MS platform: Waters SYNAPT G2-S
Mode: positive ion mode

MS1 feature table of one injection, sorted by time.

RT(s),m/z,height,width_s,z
557,186.055,7.5e2,11,-
557,980.247,6.8e2,1,-
557,242.280,6.1e2,10,-
557,983.267,4.5e2,12,-
557,316.132,4.3e2,6,-
558,761.208,7.9e2,2,-
558,458.207,5.1e2,2,-
558,418.224,4.3e2,3,-
558,386.257,4.3e2,8,-
558,1054.281,6.1e2,4,-
558,276.149,5.6e2,8,-
558,347.184,8.2e2,7,-
558,258.275,8.2e2,2,-
558,1057.282,4.2e2,8,1
559,526.339,4.8e2,4,-
559,215.088,4.5e2,4,-
559,516.534,4.2e2,2,-
560,752.223,7.1e2,7,-
560,1054.266,8.3e2,2,-
560,418.217,6.6e2,7,-
560,486.217,4.9e2,10,-
560,478.307,5.4e2,5,1
560,611.174,5.4e2,6,-
561,835.213,6.1e2,5,-
561,479.205,5.5e2,7,-
561,342.144,4.2e2,13,-
561,761.213,6.1e2,6,-
563,540.355,6.8e2,6,-
563,364.135,4.5e2,13,-
564,202.177,4.2e2,38,-
565,631.328,5.5e2,7,-
565,556.254,8.2e2,4,-
565,512.210,4.8e2,2,-
565,156.074,5.1e2,8,-
565,285.330,4.3e2,13,-
565,909.251,4.2e2,1,-
566,432.170,6.1e2,2,-
566,242.283,5.3e2,5,-
566,612.169,4.7e2,1,-
566,761.214,7.5e2,2,-
566,686.183,5.5e2,3,1
566,466.223,4.2e2,8,-
566,833.240,5.1e2,2,-
566,324.146,6.8e2,6,-
566,418.221,4.3e2,7,-
567,1055.278,6.1e2,19,-
567,338.158,4.8e2,3,-
567,365.101,4.4e2,9,-
567,560.291,7.8e2,5,-
567,280.092,5.9e2,12,-
567,982.272,5.5e2,2,-
567,435.174,4.9e2,2,-
567,417.160,6.3e2,6,-
567,466.228,4.7e2,1,-
567,550.242,5.3e2,2,-
567,604.316,4.7e2,4,-
567,440.198,4.4e2,8,-
567,603.271,4.4e2,3,-
568,346.306,7.9e2,2,1
568,110.070,5.6e2,5,-
568,102.054,4.6e2,7,-
568,295.125,4.4e2,11,-
568,897.211,6.4e2,2,-
568,390.159,5.8e2,3,-
568,275.091,4.7e2,3,-
568,685.184,7.9e2,2,-
568,1057.274,4.7e2,3,-
569,532.232,7.5e2,4,-
569,1129.300,4.5e2,3,-
569,374.336,4.1e2,21,-
569,161.090,6.4e2,6,-
569,554.285,5.7e2,5,-
569,435.168,5.2e2,1,-
569,647.298,7.1e2,4,-
569,610.173,6.7e2,3,-
569,631.325,5.2e2,5,-
569,352.209,4.7e2,6,-
569,242.280,4.6e2,9,-
569,236.089,4.5e2,3,-
569,416.150,4.1e2,9,-
570,280.110,5.6e2,3,-
570,417.159,5.1e2,2,-
570,762.206,4.7e2,39,-
570,479.201,4.7e2,3,-
571,434.193,6.2e2,5,-
571,835.216,6.3e2,3,-
571,110.070,6.0e2,5,-
571,550.246,5.0e2,2,-
571,910.234,4.9e2,6,-
571,516.532,4.3e2,4,-
571,363.156,5.5e2,6,-
572,360.120,4.5e2,3,-
572,489.183,4.2e2,7,-
572,577.242,4.2e2,5,-
572,180.099,5.3e2,12,-
572,620.289,4.8e2,13,-
572,835.236,4.8e2,2,-
572,362.359,4.8e2,4,-
572,517.163,7.6e2,16,-
572,493.319,5.8e2,3,-
